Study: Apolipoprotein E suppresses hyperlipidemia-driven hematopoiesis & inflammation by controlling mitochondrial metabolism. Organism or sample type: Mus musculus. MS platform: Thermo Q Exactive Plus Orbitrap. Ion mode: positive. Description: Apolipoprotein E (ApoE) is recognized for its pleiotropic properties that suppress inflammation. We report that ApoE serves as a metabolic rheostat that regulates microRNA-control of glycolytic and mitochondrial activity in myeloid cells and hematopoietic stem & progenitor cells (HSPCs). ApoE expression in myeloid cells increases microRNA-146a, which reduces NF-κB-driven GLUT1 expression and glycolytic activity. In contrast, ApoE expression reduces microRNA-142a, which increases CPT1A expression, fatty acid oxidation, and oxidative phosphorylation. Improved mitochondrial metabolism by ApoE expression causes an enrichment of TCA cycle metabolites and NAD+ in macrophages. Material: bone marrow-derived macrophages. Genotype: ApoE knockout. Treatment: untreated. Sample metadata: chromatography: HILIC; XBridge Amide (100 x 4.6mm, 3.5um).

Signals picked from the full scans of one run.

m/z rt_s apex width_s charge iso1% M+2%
484.384 192 1.7e6 7 1 25 -
241.143 192 1.4e6 8 - - -
665.423 192 1.4e6 8 - - -
723.463 192 1.4e6 8 1 38 -
678.477 192 1.3e6 7 1 31 -
528.411 192 1.3e6 8 - - -
387.193 194 2.7e7 8 1 20 6
445.233 194 7.0e6 10 1 29 5
425.149 194 4.7e6 10 1 21 -
324.202 194 3.2e6 8 - - -
445.246 194 3.1e6 10 1 22 12
409.175 194 2.9e6 10 1 20 -
391.230 194 1.5e6 10 - - -
688.519 194 1.3e6 7 1 31 -
746.561 194 1.3e6 8 1 41 -
310.222 196 2.8e7 8 1 14 2
293.196 196 1.4e7 8 1 15 -
331.152 196 7.6e6 10 1 14 6
315.178 196 6.2e6 8 1 12 6
228.196 196 5.2e6 10 - - -
244.154 196 1.3e6 12 - - -
296.243 196 1.1e6 8 - - -
501.289 197 1.4e6 7 1 28 -
235.154 199 2.4e6 7 - - -
252.181 199 1.9e6 8 - - -
324.238 199 1.2e6 10 - - -
316.212 200 3.2e6 12 1 16 -
282.228 200 1.2e6 10 - - -
224.186 204 5.6e6 9 1 10 -
207.159 204 5.2e6 9 1 9 -
266.196 204 4.0e6 9 1 10 -
271.152 204 3.9e6 9 1 10 -
249.170 204 3.7e6 9 1 11 -
212.165 204 2.9e6 10 1 13 -
287.126 204 2.8e6 9 1 14 -
245.115 204 2.2e6 7 - - -
389.251 204 2.1e6 8 - - -
384.295 204 1.8e6 8 1 15 -
420.201 204 1.3e6 10 1 22 -
485.358 206 1.4e6 8 1 32 -
326.253 207 2.1e7 8 1 16 2
331.209 207 2.0e7 8 1 16 2
309.227 207 1.6e7 8 1 15 1
347.183 207 1.4e7 8 1 15 6
240.181 207 7.2e6 8 1 9 8
282.191 207 1.8e6 8 - - -
325.237 207 1.7e6 8 - - -
243.183 207 1.4e6 8 2 28 -
261.110 207 1.4e6 8 - - -
287.146 207 1.3e6 8 - - -
303.120 207 1.2e6 8 - - -
521.335 209 1.3e6 8 1 31 26
247.154 209 1.2e6 8 1 11 -
251.185 211 2.1e8 8 1 14 1
273.167 211 9.9e7 8 1 13 1
289.141 211 5.8e7 8 1 13 7
268.212 211 2.7e7 8 1 13 1
81.045 211 6.4e6 110 - - -
83.060 212 1.8e7 25 - - -
64.016 212 3.4e6 45 - - -
214.180 212 2.5e6 10 1 13 -
251.175 212 1.7e6 8 - - -
228.159 214 1.7e6 8 - - -
884.614 214 1.5e6 8 1 55 -
210.149 214 1.5e6 8 1 14 -
820.619 216 6.7e6 8 1 54 -
818.604 216 5.5e6 8 1 56 -
822.634 216 4.7e6 8 1 53 28
858.598 216 4.4e6 7 1 53 -
856.583 216 4.4e6 7 1 60 -
854.567 216 2.8e6 7 1 55 -
794.604 217 5.9e7 8 1 52 27
834.599 217 1.3e7 8 1 47 -
836.613 217 1.2e7 8 1 52 -
792.588 217 1.0e7 8 1 48 -
832.586 217 6.3e6 8 1 58 -
830.568 217 4.5e6 8 1 55 -
790.572 217 2.4e6 8 1 49 -
372.347 217 1.3e6 8 1 23 -
88.400 217 1.2e6 8 - - -
808.583 219 5.4e7 8 1 51 -
768.588 219 5.0e7 8 1 46 15
810.598 219 4.8e7 10 1 47 17
806.569 219 1.6e7 8 1 51 -
766.573 219 1.5e7 8 1 52 -
780.588 219 3.2e6 10 1 57 -
89.842 219 2.1e6 8 - - -
85.398 219 2.0e6 7 - - -
782.600 219 1.8e6 10 1 31 -
90.066 219 1.7e6 5 - - -
240.144 219 1.2e6 7 - - -
822.597 219 1.2e6 7 1 41 -
782.568 221 8.4e7 8 1 50 24
780.552 221 1.0e7 8 1 56 -
86.951 221 3.5e6 8 - - -
754.571 221 3.5e6 7 1 44 12
796.581 221 2.8e6 7 1 51 26
794.568 221 2.5e6 10 1 52 -
237.170 221 2.2e6 8 1 13 -
820.524 221 1.9e6 7 1 42 15
776.557 221 1.9e6 7 1 53 -
87.063 221 1.8e6 7 - - -
86.950 221 1.7e6 8 - - -
778.572 221 1.7e6 10 1 72 -
804.553 221 1.6e6 8 1 67 -
772.619 221 1.3e6 8 1 36 -
764.557 221 1.3e6 8 1 41 -
774.542 221 1.2e6 7 1 33 -
786.599 222 2.4e7 10 1 47 -
193.143 222 1.4e7 8 1 10 -
210.170 222 7.6e6 8 1 9 -
231.099 222 6.9e6 8 1 10 7
215.125 222 6.6e6 8 1 9 -
750.541 222 6.2e6 10 1 47 -
752.556 222 5.4e6 10 1 46 -
746.604 222 3.8e6 10 1 43 10
740.558 222 3.8e6 10 1 42 19
748.526 222 2.3e6 8 1 51 -
744.589 222 2.1e6 10 1 53 -
738.542 222 1.2e6 10 1 63 -
760.583 224 5.6e7 8 1 46 12
758.568 224 2.1e7 8 1 46 -
724.527 224 1.1e7 8 1 48 15
756.552 224 2.8e6 8 1 46 -
754.535 224 2.7e6 8 1 55 -
198.053 224 2.2e6 8 - - -
772.583 224 2.0e6 10 1 47 -
774.598 224 1.7e6 10 1 47 14
792.551 224 1.5e6 10 1 42 -
239.079 224 1.2e6 8 - - -
732.553 226 3.0e7 8 1 45 -
746.568 226 5.5e6 7 1 45 13
768.552 226 4.7e6 8 1 50 21
730.537 226 4.0e6 7 1 41 -
466.175 226 3.7e6 7 1 18 -
718.573 226 2.9e6 8 1 43 19
712.527 226 2.0e6 8 1 53 18
766.536 226 1.6e6 7 1 47 -
81.394 226 1.3e6 7 - - -
798.536 226 1.3e6 8 1 46 18
744.552 226 1.3e6 7 1 53 -
360.362 227 4.5e7 7 1 26 -
734.567 227 1.2e7 8 1 42 11
706.537 227 6.2e6 7 - - -
326.378 227 4.1e6 8 - - -
388.394 227 3.5e6 7 - - -
720.553 227 2.2e6 5 - - -
384.253 227 2.1e6 7 - - -
718.537 227 1.6e6 7 - - -
181.029 227 1.2e6 8 - - -
332.331 229 9.0e7 7 1 25 -
83.060 229 1.5e7 8 - - -
302.233 229 5.4e6 7 1 19 -
478.322 229 3.4e6 5 1 39 -
286.310 229 2.7e6 5 - - -
323.162 229 2.3e6 5 - - -
219.174 229 1.6e6 7 - - -
223.154 229 1.3e6 5 - - -
307.188 229 1.3e6 5 - - -
374.342 229 1.2e6 5 - - -
304.300 232 1.5e6 7 1 20 -
496.340 234 4.3e6 7 1 25 -
524.371 234 3.1e6 7 - - -
335.106 234 1.3e6 5 1 17 -
130.159 237 2.2e6 8 - - -
83.060 244 9.9e6 8 - - -
217.104 247 2.7e6 17 1 9 -
83.060 249 1.3e7 8 - - -
130.159 251 9.8e6 25 1 8 -
192.159 251 2.2e6 24 1 8 -
344.227 251 2.1e6 27 1 15 -
388.253 251 1.3e6 29 - - -
300.201 252 3.0e6 29 1 11 -
195.123 256 1.5e7 31 1 9 1
256.175 256 5.0e6 31 - - -
212.149 256 4.7e6 31 - - -
239.149 256 3.5e6 29 1 11 2
244.191 256 1.2e6 38 1 14 -
123.055 258 6.4e6 31 1 6 -
298.096 258 1.4e6 29 1 10 -
225.029 258 1.1e6 41 - - -
81.045 261 5.2e6 27 - - -
151.096 264 5.8e6 33 1 6 -
168.123 264 3.7e6 19 - - -
132.102 264 2.6e6 118 - - -
139.915 264 1.3e6 55 - - -
101.071 266 2.3e6 50 1 4 -
144.982 266 2.3e6 22 1 4 -
118.086 266 1.1e6 117 1 5 -
83.060 268 1.7e7 7 - - -
81.045 268 6.1e6 12 - - -
122.081 268 3.0e6 43 1 4 -
114.066 268 1.1e6 112 - - -
83.060 273 1.6e7 10 1 5 -
83.060 285 1.6e7 28 - - -
105.042 287 1.9e6 53 - - -
79.990 292 2.9e6 56 - - -
105.042 306 2.9e6 19 - - -
95.060 306 1.7e6 86 - - -
81.045 308 5.8e6 76 1 4 -
